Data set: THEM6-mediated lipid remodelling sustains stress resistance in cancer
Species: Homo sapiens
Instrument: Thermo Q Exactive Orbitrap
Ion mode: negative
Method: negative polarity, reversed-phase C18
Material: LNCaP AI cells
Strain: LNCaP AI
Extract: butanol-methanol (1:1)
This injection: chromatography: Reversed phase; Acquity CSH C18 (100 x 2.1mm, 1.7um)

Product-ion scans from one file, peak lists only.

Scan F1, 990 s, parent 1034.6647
72.9072:86 74.0560:58 88.0563:63 104.8848:68 147.8618:63 215.2150:69 273.9983:63 405.2944:67 420.7455:73 497.7136:65 704.7079:100

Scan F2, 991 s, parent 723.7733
63.9858:9 78.9585:12 83.0427:10 96.9696:100 107.1433:11 108.9711:11 117.9029:10 176.9362:54 191.9938:11 194.9469:55 694.4746:13

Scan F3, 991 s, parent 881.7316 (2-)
121.7207:13 144.7783:15 176.9355:100 178.0411:19 188.8193:16 194.9466:87 216.9283:48 309.9265:22 462.1963:30 587.7998:32 678.3553:27 770.4727:25 846.6541:49 980.6622:54 1078.6292:53

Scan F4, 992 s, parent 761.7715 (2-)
176.9356:78 194.9465:100 212.1011:11 216.9278:19 668.6896:22 686.4916:13 704.7173:16 722.7150:19 740.7327:27 838.7100:70 1113.2284:15 1307.8151:15 1494.5876:15 1499.7642:15

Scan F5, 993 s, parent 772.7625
96.9697:50 176.9359:33 194.9468:32 198.9181:9 420.8276:10 424.7974:42 442.8065:100 460.8170:90 478.8282:85 522.7739:19 531.9728:10 558.7949:19 576.8064:28 622.9730:9 637.6813:9

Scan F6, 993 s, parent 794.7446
67.9379:15 78.9588:25 96.9695:100 176.9366:29 194.9470:26 248.2661:16 442.8085:22 464.7897:72 526.7469:87 544.7537:95 562.7673:70 580.7776:83 598.7877:31 753.6337:19

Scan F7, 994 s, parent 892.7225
67.9529:21 96.9696:100 181.9295:20 194.9468:25 464.7885:35 526.7444:34 544.7543:92 562.7687:48 580.7777:32 598.7852:99 613.5068:23 707.8485:25

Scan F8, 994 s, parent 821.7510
78.9588:23 96.9695:83 157.9020:21 175.1473:20 176.9362:45 194.9459:100 216.9288:23

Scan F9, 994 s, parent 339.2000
78.9586:3 96.9696:4 113.0196:2 200.9224:2 339.2000:100

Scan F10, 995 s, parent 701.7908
96.9698:100 176.9353:43 194.9466:89 208.0641:21 270.7543:24 278.2609:24 408.4870:24 471.6608:22

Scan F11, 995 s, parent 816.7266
78.9589:25 85.0535:23 96.9697:100 121.9311:27 216.9287:31 274.9290:31 403.6996:25 566.7405:53 584.7490:92 602.7596:34 628.6990:33

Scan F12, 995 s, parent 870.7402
96.9697:27 194.9464:100 198.9186:18 442.8094:41 460.8174:92 478.8256:28 576.8101:42

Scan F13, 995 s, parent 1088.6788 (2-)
155.8609:12 158.8679:15 179.5039:18 316.0023:17 346.1572:19 512.3129:22 549.4097:25 580.7813:21 598.7902:83 647.7767:85 696.7680:100 1472.1019:35 1898.2113:31

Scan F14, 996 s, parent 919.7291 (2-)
140.8831:14 170.1598:15 194.9462:100 194.9626:14 561.5596:23 576.8038:40 617.2271:21 660.5642:25 790.4126:22 826.2847:22 860.6981:25 958.6667:92

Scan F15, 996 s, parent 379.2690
65.4198:86 71.4660:77 82.6913:79 95.3274:90 111.2822:91 173.1108:91 194.4501:100 296.7538:86

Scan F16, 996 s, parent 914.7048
68.9226:22 96.9695:96 285.0877:26 334.9193:23 566.7350:39 584.7500:100 602.7604:51 620.7733:94 646.7004:32 700.7298:33

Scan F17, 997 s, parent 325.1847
91.3166:4 183.0129:2 235.2947:1 325.1848:100

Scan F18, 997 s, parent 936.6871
68.9104:47 96.9695:81 201.1895:56 513.8749:67 650.6812:83 668.6866:100 686.7068:79 704.7113:84 880.0120:79

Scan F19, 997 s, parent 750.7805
78.9588:7 96.9695:40 149.0787:9 176.9362:15 194.9468:49 198.9178:15 268.7317:9 277.1892:10 318.8772:9 344.9716:9 380.8410:10 402.8172:11 420.8240:76 438.8374:51 456.8477:100 748.6680:11

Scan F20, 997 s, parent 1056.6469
119.0998:64 148.9889:66 425.6619:73 708.6701:100 908.4849:84

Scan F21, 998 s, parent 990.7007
96.9696:29 176.9372:20 194.9468:29 218.9962:19 234.2643:19 235.0417:17 314.7223:20 544.7574:88 580.7760:36 598.7887:100

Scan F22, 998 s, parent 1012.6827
137.0277:64 163.1077:69 336.7879:77 376.0854:68 399.8247:70 533.6128:81 566.7409:97 584.7488:100

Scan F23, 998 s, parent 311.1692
85.0329:1 115.1110:1 149.0974:3 183.0121:3 226.0867:1 311.1693:100

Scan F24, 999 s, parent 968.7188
96.9694:100 123.1523:46 131.8951:51 139.0925:50 264.1049:60 309.9411:56 403.1764:53 460.8159:79 474.7129:76 576.8113:94 639.9492:60

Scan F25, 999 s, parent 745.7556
59.9753:14 78.9590:25 96.9696:100 102.1261:13 176.9356:34 178.8894:18 189.0805:17 198.9179:34 328.0347:20 415.2575:16 423.0233:15 448.1506:18 540.8862:20

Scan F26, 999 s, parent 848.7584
91.1089:22 96.9696:38 177.1606:26 194.9465:38 365.7923:24 438.8371:30 456.8441:100 721.9713:26

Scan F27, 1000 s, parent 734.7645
75.9785:12 77.0454:16 96.9700:100 101.1319:12 161.0618:14 176.9365:58 194.9480:20 198.9178:19 216.9286:16 227.1708:13 261.8907:13 433.0290:12 537.1228:15 577.4217:16 610.4307:17 730.3591:14

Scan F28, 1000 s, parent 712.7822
56.9434:16 61.0698:13 78.9585:21 94.0466:14 96.9696:100 114.8510:14 176.9360:21 194.9466:87 300.7366:16 376.0809:17 458.8861:18 626.3461:21

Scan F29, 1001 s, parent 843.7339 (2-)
126.4025:34 169.4585:34 172.1239:31 173.0677:32 176.9358:71 198.9173:51 216.9283:100 224.6115:40 263.3152:36 299.7896:40 324.9857:46 462.5645:44 542.4764:43 620.5149:60 635.5212:52 674.3164:49 712.5461:51 942.4255:57 1126.3064:59 1170.3479:59

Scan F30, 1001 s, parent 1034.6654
96.9695:100 146.0654:72 167.0888:89 668.6935:95 704.7126:84

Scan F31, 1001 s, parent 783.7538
58.9875:13 61.9838:13 72.9182:15 78.9588:22 96.9696:100 112.9430:20 164.9844:21 176.9359:29 194.9470:81 216.9303:25 290.7376:18 342.6796:21 598.5315:18

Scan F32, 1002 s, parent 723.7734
51.9174:9 66.9063:10 78.9587:17 96.9696:100 101.0134:10 176.9361:61 196.9326:11 594.0079:11 705.7084:12

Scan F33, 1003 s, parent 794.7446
73.0313:16 96.9697:91 139.0938:20 207.9927:18 246.0439:15 442.8064:28 464.7884:62 473.9325:17 494.5672:18 526.7447:86 544.7564:100 562.7666:74 580.7739:31 588.1958:16 598.7889:20

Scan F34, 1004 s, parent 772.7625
54.0784:5 66.0707:7 96.9696:41 130.9664:7 176.9372:12 194.9470:28 216.9277:7 218.2595:6 424.7982:47 442.8073:100 455.4339:8 460.8192:74 478.8285:57 540.4332:7 558.7950:15 576.8065:24

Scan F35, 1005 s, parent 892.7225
96.9697:35 105.0847:13 113.9978:13 194.9463:22 206.0265:15 420.2465:17 482.7992:20 526.7485:23 538.3616:29 544.7535:73 562.7690:31 580.7788:60 598.7885:100 616.2340:19

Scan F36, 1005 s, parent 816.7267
78.9584:25 96.9697:31 198.9182:30 283.9500:22 343.1537:23 522.5689:31 548.7330:37 566.7387:41 584.7521:100 602.7579:42 620.7735:29

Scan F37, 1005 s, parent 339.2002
96.9696:3 179.8641:3 189.8639:3 198.9174:3 211.8298:3 218.9323:3 231.0091:2 236.0167:4 238.9501:3 311.2634:3 339.2002:100

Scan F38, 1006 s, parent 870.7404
67.9050:22 96.9695:100 138.0795:26 176.9361:31 194.9466:49 215.8041:27 259.9518:25 344.2541:27 398.1214:27 442.8058:49 460.8190:59 478.8278:57 576.8018:56 817.0985:32

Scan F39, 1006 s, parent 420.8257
56.0533:40 78.9590:43 80.9649:100 155.8082:46 229.9034:43 229.9332:41 352.9279:39

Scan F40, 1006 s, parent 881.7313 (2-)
140.3274:27 176.9360:56 190.2629:38 194.9470:75 216.3516:35 216.9279:60 230.0317:36 328.0797:47 348.1842:47 411.2184:52 439.5656:47 453.1682:51 587.7924:100 635.6973:45 980.6559:80 1137.5574:60 1702.3829:74
